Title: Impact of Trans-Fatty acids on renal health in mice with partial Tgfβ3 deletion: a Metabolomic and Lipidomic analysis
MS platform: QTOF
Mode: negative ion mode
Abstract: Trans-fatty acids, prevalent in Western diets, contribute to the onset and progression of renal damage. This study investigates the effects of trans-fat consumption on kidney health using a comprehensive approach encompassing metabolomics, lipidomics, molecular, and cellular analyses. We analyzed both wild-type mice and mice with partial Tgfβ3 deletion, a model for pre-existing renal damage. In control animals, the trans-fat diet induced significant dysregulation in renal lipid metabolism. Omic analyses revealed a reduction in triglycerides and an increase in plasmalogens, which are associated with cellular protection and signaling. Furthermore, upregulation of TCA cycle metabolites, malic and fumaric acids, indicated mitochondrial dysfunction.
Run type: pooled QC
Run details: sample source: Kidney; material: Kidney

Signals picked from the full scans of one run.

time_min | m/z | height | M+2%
0.95 | 413.976 | 2.2e3 | 40
0.95 | 94.918 | 1.0e3 | -
0.95 | 1049.935 | 9.4e2 | -
0.96 | 154.975 | 3.0e3 | -
0.96 | 459.004 | 2.0e3 | -
0.96 | 188.949 | 1.5e3 | -
0.96 | 353.049 | 1.4e3 | -
0.96 | 467.978 | 1.3e3 | -
0.96 | 123.005 | 1.2e3 | -
0.96 | 342.980 | 9.9e2 | -
0.98 | 297.047 | 1.9e3 | -
0.98 | 601.359 | 1.1e3 | -
0.98 | 204.981 | 1.1e3 | -
0.98 | 569.333 | 9.9e2 | -
0.98 | 556.268 | 9.5e2 | -
1.00 | 255.106 | 1.9e3 | -
1.00 | 154.992 | 1.0e3 | -
1.01 | 459.203 | 2.4e3 | -
1.01 | 431.265 | 1.8e3 | -
1.01 | 359.974 | 1.1e3 | -
1.01 | 503.167 | 1.0e3 | -
1.01 | 150.981 | 1.0e3 | -
1.01 | 529.166 | 1.0e3 | -
1.03 | 303.030 | 3.7e3 | 15
1.03 | 343.249 | 2.5e3 | -
1.03 | 327.034 | 2.2e3 | -
1.03 | 292.983 | 2.0e3 | -
1.03 | 357.984 | 1.8e3 | -
1.03 | 448.977 | 1.8e3 | -
1.03 | 236.105 | 1.6e3 | -
1.03 | 336.989 | 1.2e3 | -
1.03 | 325.006 | 1.2e3 | -
1.03 | 294.181 | 1.1e3 | -
1.03 | 548.092 | 1.1e3 | -
1.03 | 310.987 | 1.1e3 | -
1.03 | 626.105 | 9.2e2 | -
1.03 | 426.968 | 8.9e2 | -
1.05 | 433.966 | 2.2e3 | -
1.05 | 221.154 | 1.9e3 | -
1.05 | 355.987 | 1.9e3 | -
1.05 | 195.139 | 1.9e3 | -
1.05 | 235.926 | 1.8e3 | -
1.05 | 398.034 | 1.3e3 | -
1.05 | 431.999 | 1.1e3 | -
1.05 | 387.968 | 1.1e3 | -
1.05 | 341.050 | 9.9e2 | -
1.06 | 533.034 | 3.3e3 | -
1.06 | 371.958 | 1.6e3 | -
1.06 | 311.039 | 1.6e3 | -
1.06 | 401.976 | 1.5e3 | -
1.06 | 532.268 | 1.4e3 | -
1.06 | 301.035 | 1.3e3 | -
1.06 | 365.922 | 1.1e3 | -
1.06 | 437.951 | 1.0e3 | -
1.06 | 248.966 | 9.3e2 | -
1.08 | 534.033 | 2.2e3 | -
1.08 | 363.926 | 1.6e3 | -
1.08 | 498.289 | 1.4e3 | -
1.08 | 465.920 | 1.3e3 | -
1.08 | 341.996 | 1.2e3 | -
1.08 | 377.950 | 1.2e3 | -
1.08 | 467.918 | 1.1e3 | -
1.10 | 365.164 | 2.6e3 | -
1.10 | 285.040 | 2.0e3 | -
1.10 | 352.857 | 1.4e3 | -
1.10 | 166.995 | 1.4e3 | -
1.10 | 256.953 | 1.0e3 | -
1.10 | 267.049 | 1.0e3 | -
1.10 | 256.012 | 9.9e2 | -
1.11 | 108.989 | 1.9e3 | -
1.11 | 432.004 | 1.2e3 | -
1.13 | 264.966 | 3.7e3 | -
1.13 | 211.020 | 1.9e3 | -
1.13 | 451.970 | 1.1e3 | -
1.15 | 220.976 | 3.3e3 | -
1.15 | 129.976 | 1.2e3 | -
1.15 | 338.875 | 1.2e3 | -
1.16 | 309.207 | 3.7e3 | -
1.16 | 256.935 | 1.3e3 | -
1.16 | 371.209 | 1.0e3 | -
1.18 | 206.989 | 3.1e3 | -
1.18 | 152.979 | 2.0e3 | -
1.18 | 322.045 | 1.1e3 | -
1.20 | 211.001 | 2.2e3 | -
1.20 | 387.288 | 1.9e3 | -
1.20 | 313.239 | 1.3e3 | -
1.20 | 540.274 | 1.2e3 | -
1.21 | 283.138 | 3.1e3 | -
1.21 | 487.994 | 1.6e3 | -
1.21 | 219.968 | 1.6e3 | -
1.21 | 249.979 | 1.2e3 | -
1.21 | 393.113 | 1.1e3 | -
1.21 | 255.941 | 9.7e2 | -
1.23 | 516.273 | 1.4e3 | -
1.23 | 114.949 | 1.1e3 | -
1.23 | 173.871 | 1.0e3 | -
1.23 | 492.273 | 9.4e2 | -
1.23 | 236.954 | 9.0e2 | -
1.25 | 456.017 | 1.1e3 | -
1.25 | 236.951 | 1.1e3 | -
1.26 | 226.998 | 3.3e3 | -
1.26 | 413.003 | 2.2e3 | -
1.26 | 213.055 | 1.9e3 | -
1.26 | 369.012 | 1.5e3 | -
1.26 | 402.976 | 1.1e3 | -
1.26 | 401.052 | 8.9e2 | -
1.28 | 300.049 | 2.5e3 | -
1.28 | 430.047 | 1.5e3 | -
1.28 | 404.050 | 1.2e3 | -
1.28 | 218.868 | 1.0e3 | -
1.28 | 431.999 | 8.9e2 | -
1.30 | 414.005 | 1.0e3 | -
1.30 | 359.223 | 1.0e3 | -
1.30 | 450.972 | 9.5e2 | -
1.31 | 335.223 | 1.7e3 | -
1.31 | 233.154 | 1.3e3 | -
1.31 | 444.020 | 1.2e3 | -
1.33 | 315.254 | 3.6e3 | -
1.33 | 431.044 | 1.1e3 | -
1.33 | 313.078 | 9.4e2 | -
1.33 | 504.026 | 9.1e2 | -
1.35 | 449.971 | 2.7e3 | -
1.36 | 385.223 | 2.1e3 | -
1.38 | 269.213 | 1.7e3 | -
1.38 | 368.007 | 1.2e3 | -
1.38 | 281.968 | 9.3e2 | -
1.40 | 403.049 | 3.4e3 | -
1.40 | 307.159 | 1.1e3 | -
1.43 | 333.135 | 3.3e3 | -
1.43 | 350.126 | 1.6e3 | -
1.43 | 1186.149 | 1.5e3 | -
1.46 | 98.956 | 3.1e3 | -
1.46 | 165.912 | 9.7e2 | -
1.48 | 186.936 | 8.9e2 | -
1.50 | 243.028 | 1.6e3 | -
1.50 | 279.234 | 1.1e3 | -
1.50 | 303.233 | 9.2e2 | -
1.51 | 221.947 | 1.3e3 | -
1.55 | 193.100 | 2.3e3 | -
1.56 | 229.011 | 1.3e3 | -
1.58 | 293.212 | 3.0e3 | -
1.60 | 917.520 | 1.3e3 | -
1.61 | 323.169 | 2.0e3 | -
1.61 | 377.162 | 1.5e3 | -
1.61 | 333.143 | 8.9e2 | -
1.63 | 485.140 | 2.2e3 | -
1.63 | 271.228 | 1.3e3 | -
1.63 | 394.152 | 1.3e3 | -
1.63 | 186.935 | 1.2e3 | -
1.65 | 492.355 | 3.5e3 | -
1.65 | 181.064 | 2.2e3 | -
1.65 | 323.030 | 1.1e3 | -
1.66 | 255.233 | 3.2e3 | -
1.66 | 221.154 | 1.6e3 | -
1.68 | 279.164 | 3.2e3 | -
1.68 | 664.064 | 2.2e3 | -
1.68 | 250.145 | 1.8e3 | -
1.70 | 292.984 | 9.9e2 | -
1.71 | 346.056 | 2.0e3 | -
1.71 | 438.178 | 1.1e3 | -
1.73 | 277.184 | 1.9e3 | -
1.73 | 421.189 | 1.4e3 | -
1.75 | 319.228 | 3.1e3 | -
1.75 | 184.003 | 1.3e3 | -
1.78 | 165.041 | 3.5e3 | -
1.78 | 523.989 | 2.8e3 | -
1.78 | 259.022 | 1.8e3 | -
1.80 | 379.157 | 2.9e3 | -
1.80 | 197.028 | 2.3e3 | -
1.80 | 487.022 | 1.5e3 | -
1.81 | 529.305 | 2.7e3 | -
1.81 | 573.331 | 1.6e3 | -
1.81 | 373.046 | 9.1e2 | -
1.83 | 343.228 | 1.4e3 | -
1.83 | 184.016 | 1.4e3 | -
1.83 | 61.989 | 1.1e3 | -
1.85 | 281.249 | 1.9e3 | -
1.85 | 249.150 | 1.6e3 | -
1.85 | 518.370 | 1.6e3 | -
1.85 | 505.065 | 1.5e3 | -
1.85 | 221.975 | 9.1e2 | -
1.86 | 152.902 | 1.6e3 | -
1.90 | 522.992 | 2.0e3 | -
1.90 | 151.896 | 1.9e3 | -
1.95 | 248.081 | 2.6e3 | -
1.98 | 206.988 | 2.7e3 | -
1.98 | 524.988 | 1.1e3 | -
1.98 | 459.275 | 9.7e2 | -
1.98 | 442.025 | 9.5e2 | -
2.00 | 619.289 | 2.1e3 | -
2.00 | 361.167 | 1.4e3 | -
2.00 | 180.914 | 1.2e3 | -
2.01 | 518.040 | 1.5e3 | -
2.03 | 530.026 | 1.2e3 | -
2.05 | 291.200 | 1.9e3 | -
2.08 | 450.263 | 3.9e3 | -
2.08 | 206.988 | 2.7e3 | -
2.10 | 555.273 | 3.9e3 | -
2.10 | 386.237 | 1.6e3 | -
2.10 | 184.002 | 1.3e3 | -
2.10 | 337.184 | 1.2e3 | -
2.11 | 410.237 | 1.5e3 | -
2.13 | 531.273 | 2.5e3 | -
2.13 | 225.917 | 1.1e3 | -
2.18 | 410.162 | 1.3e3 | -
2.18 | 184.017 | 9.8e2 | -
2.18 | 256.951 | 9.0e2 | -
2.20 | 299.259 | 2.2e3 | -
2.21 | 538.315 | 3.4e3 | -
2.21 | 204.979 | 1.2e3 | -
2.21 | 478.293 | 9.0e2 | -
2.26 | 536.013 | 9.9e2 | -
2.26 | 255.939 | 9.1e2 | -
2.28 | 180.918 | 1.1e3 | -
2.30 | 362.237 | 2.6e3 | -
2.30 | 591.986 | 9.3e2 | -
2.31 | 592.266 | 3.5e3 | -
2.31 | 624.202 | 2.0e3 | -
2.33 | 265.972 | 1.6e3 | -
2.33 | 622.251 | 1.3e3 | -
2.33 | 614.250 | 1.0e3 | -
2.35 | 669.201 | 1.5e3 | -
2.35 | 599.197 | 1.3e3 | -
2.35 | 1001.564 | 1.0e3 | -
2.35 | 292.983 | 1.0e3 | -
2.35 | 311.962 | 9.4e2 | -
2.36 | 600.203 | 2.5e3 | -
2.36 | 645.201 | 2.3e3 | -
2.36 | 598.252 | 1.9e3 | -
2.36 | 196.038 | 1.7e3 | -
2.36 | 283.265 | 1.6e3 | -
2.36 | 590.248 | 1.5e3 | -
2.36 | 636.257 | 1.1e3 | -
2.36 | 307.195 | 9.7e2 | -
2.36 | 620.233 | 9.3e2 | -
2.36 | 156.997 | 9.2e2 | -
2.38 | 520.386 | 3.2e3 | -
2.38 | 571.289 | 1.6e3 | -
2.38 | 631.225 | 1.2e3 | -
2.38 | 616.248 | 1.1e3 | -
2.38 | 630.236 | 1.0e3 | -
2.40 | 544.268 | 3.8e3 | -
2.40 | 279.233 | 2.3e3 | -
2.40 | 352.858 | 1.2e3 | -
2.41 | 680.318 | 1.4e3 | -
2.41 | 694.393 | 1.1e3 | -
2.41 | 664.297 | 9.1e2 | -
2.43 | 552.310 | 3.7e3 | -
2.43 | 680.378 | 1.5e3 | -
2.43 | 709.253 | 1.1e3 | -
2.45 | 305.216 | 1.2e3 | -
2.45 | 630.318 | 9.5e2 | -
2.46 | 632.319 | 2.0e3 | -
2.46 | 656.318 | 1.7e3 | -
2.46 | 683.385 | 1.7e3 | -
2.46 | 616.300 | 1.5e3 | -
2.46 | 640.299 | 1.1e3 | -
2.48 | 712.404 | 1.5e3 | -
2.51 | 206.988 | 2.9e3 | -
2.51 | 592.297 | 1.0e3 | -
2.55 | 469.285 | 3.8e3 | -
2.55 | 152.902 | 1.3e3 | -
2.55 | 726.418 | 9.4e2 | -
2.56 | 568.325 | 2.5e3 | -
2.56 | 557.289 | 1.6e3 | -
2.56 | 271.228 | 1.2e3 | -
2.58 | 407.188 | 2.8e3 | -
2.58 | 513.311 | 1.6e3 | -
2.58 | 557.335 | 1.1e3 | -
2.60 | 720.409 | 1.8e3 | -
2.61 | 388.253 | 1.8e3 | -
2.63 | 582.341 | 3.7e3 | -
2.63 | 624.352 | 3.5e3 | 24
2.63 | 310.965 | 1.4e3 | -
2.63 | 550.252 | 1.3e3 | -
2.65 | 552.203 | 1.5e3 | -
2.65 | 734.144 | 1.1e3 | -
2.65 | 597.202 | 1.0e3 | -
2.65 | 444.021 | 1.0e3 | -
2.66 | 638.367 | 3.1e3 | -
2.68 | 472.177 | 9.6e2 | -
2.70 | 604.044 | 1.7e3 | -
2.70 | 593.060 | 1.5e3 | -
2.70 | 516.044 | 1.0e3 | -
2.71 | 600.006 | 1.3e3 | -
2.71 | 755.094 | 8.9e2 | -
2.73 | 417.212 | 2.3e3 | -
2.73 | 502.294 | 2.3e3 | -
2.73 | 605.045 | 1.1e3 | -
2.73 | 401.975 | 8.9e2 | -
2.75 | 552.087 | 3.0e3 | -
2.75 | 685.254 | 2.6e3 | -
2.75 | 553.085 | 2.0e3 | -
2.75 | 1035.661 | 1.1e3 | -
2.75 | 708.243 | 9.6e2 | -
2.76 | 606.319 | 2.6e3 | -
2.76 | 561.041 | 1.6e3 | -
2.76 | 671.276 | 1.5e3 | -
2.76 | 580.083 | 1.2e3 | -
2.76 | 530.306 | 1.1e3 | -
2.76 | 367.232 | 1.1e3 | -
2.76 | 221.973 | 8.9e2 | -
2.78 | 640.256 | 1.6e3 | -
2.78 | 676.307 | 1.2e3 | -
2.78 | 653.065 | 1.2e3 | -
2.78 | 684.408 | 1.1e3 | -
2.78 | 585.982 | 8.9e2 | -
2.80 | 670.287 | 8.9e2 | -
2.81 | 756.092 | 9.2e2 | -
2.85 | 430.047 | 9.0e2 | -
2.86 | 549.091 | 9.4e2 | -
2.88 | 752.435 | 1.3e3 | -
2.91 | 594.341 | 3.1e3 | -
2.95 | 614.346 | 3.1e3 | -
2.95 | 576.330 | 1.5e3 | -
2.95 | 652.072 | 1.4e3 | -
2.95 | 620.358 | 1.2e3 | -
2.95 | 548.014 | 1.1e3 | -
2.95 | 507.040 | 9.6e2 | -
2.96 | 546.281 | 3.7e3 | -
2.96 | 592.059 | 2.4e3 | -
2.96 | 578.218 | 1.8e3 | -
2.96 | 297.243 | 1.3e3 | -
2.96 | 608.252 | 9.4e2 | -
2.96 | 557.304 | 9.4e2 | -
2.98 | 650.368 | 1.6e3 | -
2.98 | 623.217 | 1.2e3 | -
2.98 | 682.392 | 1.2e3 | -
2.98 | 269.213 | 1.0e3 | -
2.98 | 614.268 | 9.4e2 | -
2.98 | 561.998 | 9.1e2 | -
2.98 | 578.343 | 9.0e2 | -
2.98 | 657.026 | 8.9e2 | -
3.00 | 576.268 | 1.2e3 | -
3.00 | 667.398 | 9.6e2 | -
3.01 | 546.192 | 2.3e3 | -
3.01 | 271.228 | 2.2e3 | -
3.01 | 664.383 | 1.9e3 | -
3.01 | 696.408 | 1.5e3 | -
3.01 | 676.382 | 1.2e3 | -
3.01 | 680.379 | 1.0e3 | -
3.01 | 363.177 | 9.2e2 | -
3.03 | 391.226 | 3.0e3 | -
3.03 | 447.272 | 1.2e3 | -
3.05 | 639.396 | 1.8e3 | -
3.05 | 698.425 | 1.8e3 | -
3.05 | 352.859 | 1.2e3 | -
3.06 | 498.192 | 3.2e3 | -
3.06 | 666.397 | 2.6e3 | -
3.06 | 552.330 | 2.1e3 | -
3.06 | 497.273 | 1.8e3 | -
3.08 | 522.192 | 3.1e3 | -
3.08 | 488.163 | 1.6e3 | -
3.08 | 512.164 | 1.3e3 | -
3.08 | 634.370 | 1.3e3 | -
3.08 | 493.240 | 9.3e2 | -
3.10 | 469.239 | 1.5e3 | -
3.10 | 409.236 | 1.2e3 | -
3.11 | 634.334 | 1.8e3 | -
3.13 | 473.284 | 1.3e3 | -
3.15 | 352.856 | 1.4e3 | -
3.15 | 599.320 | 9.4e2 | -
3.16 | 528.309 | 3.5e3 | -
3.16 | 507.328 | 1.5e3 | -
3.16 | 618.317 | 1.1e3 | -
3.18 | 180.917 | 1.2e3 | -
3.18 | 226.026 | 9.4e2 | -
3.18 | 592.361 | 9.0e2 | -
3.20 | 466.295 | 1.5e3 | -
3.20 | 221.970 | 9.5e2 | -
3.21 | 504.270 | 1.3e3 | -
3.23 | 206.988 | 3.1e3 | -
3.23 | 656.026 | 1.7e3 | -
3.23 | 114.949 | 9.8e2 | -
3.25 | 610.373 | 2.5e3 | -
3.25 | 237.020 | 9.9e2 | -
3.25 | 582.378 | 9.0e2 | -
3.26 | 438.298 | 2.4e3 | -
3.26 | 706.427 | 1.1e3 | -
3.28 | 690.398 | 1.3e3 | -
3.28 | 637.107 | 1.2e3 | -
3.28 | 550.351 | 1.1e3 | -
3.28 | 616.361 | 9.8e2 | -
3.28 | 611.107 | 9.7e2 | -
3.30 | 365.237 | 2.5e3 | -
3.31 | 692.412 | 1.1e3 | -
3.33 | 618.339 | 1.4e3 | -
3.33 | 390.269 | 1.1e3 | -
3.36 | 715.367 | 1.6e3 | -
3.36 | 235.926 | 1.5e3 | -
3.36 | 554.346 | 1.5e3 | -
3.36 | 604.359 | 9.6e2 | -
3.40 | 711.417 | 1.9e3 | -
3.41 | 578.346 | 2.6e3 | -
3.41 | 389.194 | 1.9e3 | -
3.41 | 253.217 | 1.7e3 | -
3.41 | 321.209 | 1.2e3 | -
3.41 | 399.148 | 9.5e2 | -
3.43 | 1047.937 | 1.3e3 | -
3.43 | 352.859 | 1.3e3 | -
